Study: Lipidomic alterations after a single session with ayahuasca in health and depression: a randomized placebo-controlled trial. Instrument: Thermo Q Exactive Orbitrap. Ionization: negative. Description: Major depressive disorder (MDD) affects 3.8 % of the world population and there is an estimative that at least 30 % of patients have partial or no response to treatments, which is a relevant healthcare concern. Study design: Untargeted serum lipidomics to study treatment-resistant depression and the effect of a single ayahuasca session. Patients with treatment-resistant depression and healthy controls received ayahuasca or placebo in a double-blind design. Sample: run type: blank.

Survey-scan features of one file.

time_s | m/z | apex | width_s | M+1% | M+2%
327 | 508.3571 | 8.0e4 | 7 | - | -
327 | 157.9941 | 7.8e4 | 27 | - | -
327 | 403.1972 | 7.6e4 | 38 | - | -
327 | 165.0557 | 7.3e4 | 15 | - | -
327 | 259.1552 | 7.1e4 | 30 | - | -
327 | 171.0664 | 7.1e4 | 17 | - | -
328 | 132.8679 | 3.1e5 | 38 | - | -
328 | 496.3133 | 1.9e5 | 8 | 49 | -
328 | 354.0136 | 1.9e5 | 7 | - | -
328 | 134.8651 | 1.8e5 | 68 | - | -
328 | 510.3287 | 1.7e5 | 7 | - | -
328 | 778.5872 | 1.6e5 | 5 | - | -
328 | 381.0330 | 1.5e5 | 7 | - | -
328 | 494.3413 | 1.4e5 | 14 | - | -
328 | 327.1807 | 1.3e5 | 7 | - | -
328 | 396.9826 | 1.2e5 | 26 | - | -
328 | 381.3374 | 1.1e5 | 22 | - | -
328 | 259.1188 | 1.1e5 | 34 | - | -
328 | 140.9862 | 1.0e5 | 22 | - | -
328 | 371.2073 | 1.0e5 | 23 | - | -
328 | 369.3010 | 1.0e5 | 41 | - | -
328 | 377.0041 | 9.6e4 | 6 | - | -
328 | 175.0976 | 9.6e4 | 26 | - | -
328 | 251.1481 | 7.7e4 | 19 | - | -
328 | 542.3003 | 6.9e4 | 4 | - | -
328 | 116.9286 | 6.4e4 | 9 | - | -
328 | 358.9462 | 6.4e4 | 5 | - | -
329 | 252.9788 | 1.9e5 | 11 | - | -
329 | 217.1082 | 1.1e5 | 15 | - | -
329 | 382.0295 | 1.1e5 | 8 | - | -
329 | 357.1919 | 9.6e4 | 96 | - | -
329 | 543.2300 | 9.3e4 | 7 | - | -
329 | 274.9622 | 9.0e4 | 208 | - | -
329 | 285.2709 | 8.9e4 | 23 | - | -
329 | 141.0114 | 2.9e5 | 14 | - | -
329 | 125.9000 | 1.2e5 | 15 | - | -
329 | 173.0455 | 1.1e5 | 10 | - | -
331 | 216.9178 | 1.4e5 | 10 | - | -
331 | 139.0231 | 9.4e4 | 49 | - | -
331 | 255.9605 | 9.3e4 | 39 | - | -
331 | 223.7983 | 8.0e4 | 15 | - | -
331 | 157.0356 | 7.4e4 | 7 | - | -
331 | 145.0870 | 7.2e4 | 25 | - | -
332 | 141.0118 | 2.6e5 | 15 | - | -
332 | 280.2364 | 1.1e5 | 41 | - | -
332 | 186.1136 | 9.9e4 | 44 | - | -
332 | 471.2625 | 8.6e4 | 12 | - | -
332 | 142.0121 | 9.5e4 | 103 | - | -
332 | 372.8656 | 9.3e4 | 19 | - | -
332 | 428.9151 | 7.5e4 | 10 | - | -
332 | 213.1135 | 7.4e4 | 10 | - | -
332 | 153.0920 | 7.1e4 | 11 | - | -
333 | 285.2073 | 8.2e4 | 29 | - | -
333 | 149.0094 | 7.3e4 | 18 | - | -
333 | 136.0165 | 6.0e4 | 6 | - | -
334 | 257.2396 | 9.6e4 | 140 | - | -
334 | 189.9796 | 8.8e4 | 8 | - | -
334 | 433.2082 | 7.9e4 | 10 | - | -
334 | 189.0074 | 7.8e4 | 15 | - | -
334 | 231.0872 | 6.2e4 | 33 | - | -
334 | 285.2707 | 9.2e4 | 7 | - | -
334 | 457.9984 | 8.1e4 | 17 | - | -
334 | 206.9805 | 7.7e4 | 7 | - | -
334 | 347.1711 | 6.5e4 | 18 | - | -
335 | 389.1820 | 7.4e4 | 15 | - | -
335 | 371.1705 | 6.9e4 | 29 | - | -
337 | 127.9966 | 8.0e4 | 12 | - | -
337 | 305.1607 | 6.7e4 | 6 | - | -
337 | 165.0409 | 6.6e4 | 7 | - | -
337 | 347.8782 | 6.5e4 | 8 | - | -
337 | 373.8976 | 1.6e5 | 42 | - | -
337 | 218.9633 | 9.8e4 | 34 | - | -
337 | 451.8753 | 6.6e4 | 20 | - | -
338 | 141.0113 | 2.8e5 | 16 | - | -
338 | 442.9797 | 1.5e5 | 24 | - | -
338 | 465.2728 | 1.4e5 | 13 | - | -
338 | 216.9857 | 6.8e4 | 25 | - | -
338 | 290.1692 | 6.2e4 | 14 | - | -
339 | 217.0895 | 1.5e5 | 18 | - | -
339 | 817.5790 | 8.8e4 | 36 | - | -
339 | 117.0558 | 8.6e4 | 38 | - | -
339 | 183.0331 | 6.3e4 | 7 | - | -
340 | 141.0617 | 1.3e5 | 18 | - | -
340 | 219.9991 | 9.1e4 | 32 | - | -
340 | 127.0765 | 8.5e4 | 23 | - | -
340 | 303.1450 | 8.0e4 | 13 | - | -
340 | 333.1557 | 6.4e4 | 10 | - | -
340 | 512.8387 | 8.1e4 | 8 | - | -
340 | 122.0248 | 6.0e4 | 6 | - | -
341 | 136.8631 | 9.7e4 | 24 | - | -
341 | 131.0614 | 7.9e4 | 46 | - | -
342 | 146.9720 | 1.3e5 | 16 | - | -
342 | 146.9708 | 1.2e5 | 13 | - | -
342 | 226.1450 | 6.4e4 | 7 | - | -
343 | 146.9598 | 1.3e5 | 28 | - | -
343 | 112.0016 | 8.9e4 | 27 | - | -
343 | 231.9435 | 7.7e4 | 4 | - | -
343 | 213.1135 | 7.2e4 | 18 | - | -
343 | 163.0765 | 6.4e4 | 16 | - | -
343 | 227.0925 | 6.3e4 | 19 | - | -
344 | 424.8563 | 1.0e5 | 25 | - | -
344 | 253.1444 | 7.6e4 | 21 | - | -
345 | 123.0564 | 7.4e4 | 27 | - | -
345 | 287.0447 | 6.9e4 | 4 | - | -
346 | 616.3260 | 8.5e4 | 11 | - | -
346 | 116.9286 | 6.9e4 | 8 | - | -
346 | 183.0047 | 6.5e4 | 21 | - | -
346 | 407.2825 | 6.2e4 | 22 | - | -
346 | 276.9314 | 1.0e5 | 188 | - | -
346 | 142.9098 | 8.5e4 | 23 | - | -
346 | 407.2651 | 7.9e4 | 32 | - | -
346 | 149.0094 | 6.4e4 | 5 | - | -
346 | 188.9718 | 6.2e4 | 8 | - | -
346 | 572.8048 | 6.2e4 | 17 | - | -
347 | 141.0626 | 1.1e5 | 7 | - | -
347 | 118.0411 | 9.3e4 | 151 | - | -
347 | 336.8939 | 8.5e4 | 26 | - | -
348 | 140.9721 | 1.2e5 | 11 | - | -
348 | 286.9508 | 7.2e4 | 26 | - | -
348 | 225.1134 | 7.2e4 | 19 | - | -
348 | 183.0331 | 7.0e4 | 14 | - | -
349 | 379.2521 | 3.0e5 | 9 | - | -
349 | 216.9160 | 1.1e5 | 7 | - | -
349 | 125.9000 | 9.3e4 | 18 | - | -
349 | 111.0201 | 7.5e4 | 13 | - | -
349 | 128.0354 | 7.2e4 | 7 | - | -
349 | 475.2545 | 6.4e4 | 6 | - | -
349 | 343.1760 | 6.3e4 | 15 | - | -
350 | 365.2670 | 2.9e5 | 8 | 23 | -
350 | 285.2709 | 1.4e5 | 11 | - | -
350 | 139.0765 | 6.9e4 | 6 | - | -
350 | 347.8783 | 6.9e4 | 11 | - | -
351 | 290.9059 | 8.7e4 | 25 | - | -
351 | 237.9505 | 8.2e4 | 47 | - | -
351 | 294.1790 | 7.2e4 | 6 | - | -
351 | 364.9283 | 8.0e4 | 24 | - | -
351 | 517.0035 | 6.6e4 | 13 | - | -
352 | 469.8853 | 1.4e5 | 30 | - | -
352 | 217.0869 | 1.3e5 | 9 | - | -
352 | 433.9553 | 1.1e5 | 46 | - | -
352 | 141.0921 | 9.0e4 | 44 | - | -
352 | 300.2626 | 7.3e4 | 13 | - | -
352 | 183.0047 | 7.1e4 | 6 | - | -
352 | 319.1400 | 6.4e4 | 4 | - | -
353 | 141.0116 | 2.5e5 | 23 | - | -
353 | 130.9922 | 1.8e5 | 98 | - | -
353 | 139.0231 | 8.3e4 | 17 | - | -
353 | 361.1868 | 6.6e4 | 19 | - | -
354 | 316.9249 | 7.1e4 | 10 | - | -
354 | 116.0798 | 6.1e4 | 12 | - | -
354 | 375.1661 | 8.8e4 | 28 | - | -
354 | 319.0337 | 8.2e4 | 17 | - | -
354 | 301.0776 | 7.5e4 | 27 | - | -
354 | 271.1916 | 7.4e4 | 16 | - | -
354 | 469.3105 | 7.1e4 | 6 | - | -
355 | 230.0281 | 9.1e4 | 47 | - | -
355 | 223.7983 | 7.9e4 | 26 | - | -
355 | 508.3567 | 6.4e4 | 10 | - | -
356 | 313.2386 | 6.2e4 | 12 | - | -
357 | 428.9152 | 8.3e4 | 21 | - | -
357 | 457.9982 | 8.2e4 | 11 | - | -
357 | 285.2075 | 6.5e4 | 13 | - | -
357 | 197.0822 | 6.4e4 | 16 | - | -
357 | 372.8655 | 9.2e4 | 10 | - | -
357 | 406.9362 | 7.8e4 | 27 | - | -
357 | 197.1183 | 6.7e4 | 6 | - | -
358 | 165.0408 | 7.8e4 | 17 | - | -
358 | 550.8399 | 7.5e4 | 32 | - | -
358 | 413.2206 | 6.7e4 | 29 | - | -
359 | 188.8976 | 2.0e5 | 114 | - | -
359 | 415.3067 | 1.7e5 | 9 | - | -
359 | 245.1031 | 8.7e4 | 24 | - | -
359 | 391.3160 | 7.0e4 | 24 | - | -
359 | 149.0095 | 6.5e4 | 15 | - | -
359 | 217.0892 | 1.3e5 | 13 | - | -
359 | 147.0136 | 6.8e4 | 35 | - | -
359 | 172.1061 | 6.2e4 | 10 | - | -
360 | 141.0117 | 2.4e5 | 21 | - | -
360 | 412.8738 | 8.6e4 | 18 | - | -
361 | 216.9157 | 1.1e5 | 4 | - | -
361 | 246.9942 | 9.1e4 | 21 | - | -
361 | 597.2175 | 8.6e4 | 24 | - | -
361 | 356.9772 | 7.3e4 | 40 | - | -
362 | 347.8782 | 7.4e4 | 8 | - | -
362 | 125.9000 | 1.1e5 | 33 | - | -
362 | 569.2222 | 6.6e4 | 9 | - | -
364 | 249.1496 | 8.3e4 | 18 | - | -
364 | 139.0231 | 7.5e4 | 24 | - | -
364 | 189.0073 | 6.9e4 | 4 | - | -
364 | 301.1293 | 6.2e4 | 20 | - | -
365 | 255.1240 | 7.2e4 | 17 | - | -
366 | 146.9719 | 1.3e5 | 23 | - | -
366 | 216.9859 | 7.6e4 | 7 | - | -
366 | 227.0923 | 7.0e4 | 6 | - | -
366 | 176.9810 | 6.8e4 | 6 | - | -
366 | 415.1972 | 6.4e4 | 10 | - | -
367 | 185.0278 | 6.9e4 | 8 | - | -
367 | 513.3040 | 6.3e4 | 9 | - | -
368 | 465.2728 | 1.3e5 | 18 | - | -
368 | 423.3842 | 1.0e5 | 7 | - | -
